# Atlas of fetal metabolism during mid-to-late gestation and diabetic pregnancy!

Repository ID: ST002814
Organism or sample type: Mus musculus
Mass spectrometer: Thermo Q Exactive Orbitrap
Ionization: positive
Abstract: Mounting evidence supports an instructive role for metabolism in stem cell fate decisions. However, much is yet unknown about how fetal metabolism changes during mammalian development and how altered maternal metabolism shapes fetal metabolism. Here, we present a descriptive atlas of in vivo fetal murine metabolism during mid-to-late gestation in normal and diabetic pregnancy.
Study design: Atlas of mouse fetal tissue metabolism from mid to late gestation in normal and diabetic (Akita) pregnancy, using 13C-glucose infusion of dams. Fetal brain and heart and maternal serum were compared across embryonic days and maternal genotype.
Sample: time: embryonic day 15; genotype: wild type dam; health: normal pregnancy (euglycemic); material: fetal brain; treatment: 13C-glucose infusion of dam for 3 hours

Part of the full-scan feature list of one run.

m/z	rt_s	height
210.0711	14	5.5e3
388.3398	18	4.9e3
241.1786	21	4.8e3
252.0237	24	5.6e3
164.0909	28	5.4e3
243.1941	28	5.1e3
104.0740	31	4.8e3
190.1428	31	4.8e3
89.1074	31	4.7e3
212.1147	34	1.9e4
212.0742	34	1.9e4
216.1948	34	6.2e3
137.9832	34	5.6e3
205.1173	34	5.4e3
161.1164	34	5.2e3
199.0957	34	4.9e3
212.1283	41	6.1e4
645.1223	41	5.3e3
292.0338	41	5.1e3
383.2020	41	4.7e3
461.1366	44	6.7e3
421.1708	44	5.2e3
117.1383	44	5.2e3
142.0258	44	5.1e3
380.3345	44	5.1e3
241.1434	44	4.9e3
173.1277	44	4.6e3
208.9336	44	3.9e3
186.9432	48	5.6e3
138.0907	48	5.1e3
174.1481	48	4.6e3
211.0660	48	4.4e3
163.0320	48	4.4e3
220.1765	51	6.3e3
327.0760	51	6.1e3
150.0906	55	5.7e3
232.1895	55	4.3e3
212.1770	61	2.7e4
139.0747	61	5.6e3
209.1526	61	5.2e3
210.1846	61	5.1e3
212.0899	65	1.1e5
627.1122	65	5.6e3
104.0669	65	5.5e3
219.1944	65	5.5e3
298.2724	65	5.4e3
241.2150	65	4.8e3
89.1074	65	4.8e3
140.0699	65	4.7e3
118.0816	65	3.9e3
226.1580	68	4.9e3
209.0590	68	4.7e3
214.9825	68	4.4e3
212.1753	72	3.4e4
257.0981	72	5.3e3
887.5571	85	2.3e5
788.5423	85	1.8e5
89.7292	88	2.1e5
86.7270	88	1.9e5
87.5104	88	1.6e5
85.3954	90	2.3e5
745.5536	90	2.2e5
862.6250	90	2.1e5
752.5532	90	2.1e5
351.2415	90	2.0e5
78.3907	90	1.9e5
87.1750	90	1.6e5
84.0604	90	1.5e5
299.2566	93	2.3e5
81.2813	93	2.0e5
570.4551	93	1.4e5
294.2049	96	2.4e5
281.3162	96	2.3e5
141.1362	96	2.2e5
135.1161	96	2.1e5
70.8195	96	2.1e5
701.5557	96	1.9e5
149.1317	96	1.8e5
526.4282	96	1.4e5
261.2198	99	2.4e5
70.0649	99	2.3e5
196.1686	99	2.0e5
480.3067	99	1.9e5
228.1945	99	1.9e5
224.1997	99	1.8e5
158.1531	102	2.2e5
214.1791	102	1.6e5
256.2483	102	1.4e5
172.1687	105	2.3e5
296.2933	105	1.7e5
274.2147	105	1.7e5
283.2322	107	2.4e5
381.2829	107	2.2e5
320.2544	107	2.1e5
283.1533	107	2.1e5
272.2569	107	1.9e5
291.2416	107	1.9e5
288.2517	107	1.9e5
336.2487	107	1.4e5
169.1214	107	1.2e5
295.2094	110	2.1e5
224.1845	110	1.9e5
180.1009	110	1.9e5
223.1528	110	1.6e5
149.1164	110	1.3e5
292.2104	113	2.4e5
240.1582	113	1.7e5
420.3167	113	9.4e4
186.1115	116	2.2e5
230.1387	116	2.1e5
221.1687	116	1.9e5
218.1375	116	1.2e5
125.0955	116	1.2e5
214.1423	116	1.2e5
183.1007	116	1.2e5
433.3286	116	1.1e5
233.1273	119	2.3e5
121.1006	119	2.0e5
196.0956	119	1.7e5
236.1650	119	1.3e5
213.1585	119	1.3e5
192.1954	122	2.0e5
194.1166	122	1.5e5
101.0708	122	7.4e4
282.3426	125	2.2e5
260.1843	125	2.0e5
327.3350	128	2.3e5
282.2080	128	9.7e4
206.1378	128	7.6e4
112.0867	128	6.4e4
151.0958	131	2.3e5
130.0857	131	1.0e5
174.0212	131	8.7e4
162.1116	131	7.4e4
383.2153	131	6.0e4
251.1013	131	5.3e4
200.1271	131	5.0e4
330.1682	131	4.8e4
173.1277	134	2.0e5
590.3572	134	1.3e5
280.3166	134	7.9e4
139.0172	134	4.1e4
208.1534	137	2.3e5
192.0680	137	2.2e5
282.3111	137	1.6e5
400.2420	137	1.3e5
168.1221	137	1.3e5
197.0926	137	1.2e5
192.1411	137	1.0e5
100.0756	137	8.9e4
206.0836	137	7.7e4
277.1171	137	4.4e4
172.1516	137	4.3e4
134.0805	137	4.3e4
86.0602	140	1.1e5
136.0610	140	9.8e4
579.3654	140	9.3e4
282.2099	140	8.8e4
156.1012	140	8.6e4
381.2954	140	6.5e4
212.1044	140	5.2e4
432.2356	140	3.9e4
282.2430	143	1.5e5
136.0209	143	6.1e4
155.0807	143	4.8e4
329.0031	143	4.0e4
154.0854	143	3.1e4
509.1822	147	8.4e4
190.0490	147	4.6e4
207.1231	147	3.9e4
179.0629	147	3.0e4
218.1741	147	2.9e4
157.0965	147	2.9e4
146.9796	150	1.3e5
150.0576	150	7.5e4
102.0549	150	7.0e4
212.0816	150	6.2e4
219.1733	150	5.9e4
127.0498	150	5.7e4
243.0962	150	5.2e4
380.0849	150	4.9e4
161.0913	150	4.8e4
297.1428	150	4.4e4
205.1256	150	2.9e4
160.0961	153	1.6e5
404.3250	153	8.2e4
476.1650	153	3.2e4
223.1165	153	2.8e4
262.0227	156	6.4e4
124.0520	156	4.7e4
102.0912	156	3.2e4
332.3297	156	2.6e4
233.1488	156	2.4e4
215.1632	156	2.3e4
144.0649	159	1.2e5
282.3341	159	8.0e4
123.0401	159	7.8e4
154.0491	159	7.4e4
206.0472	159	5.9e4
176.1273	159	3.6e4
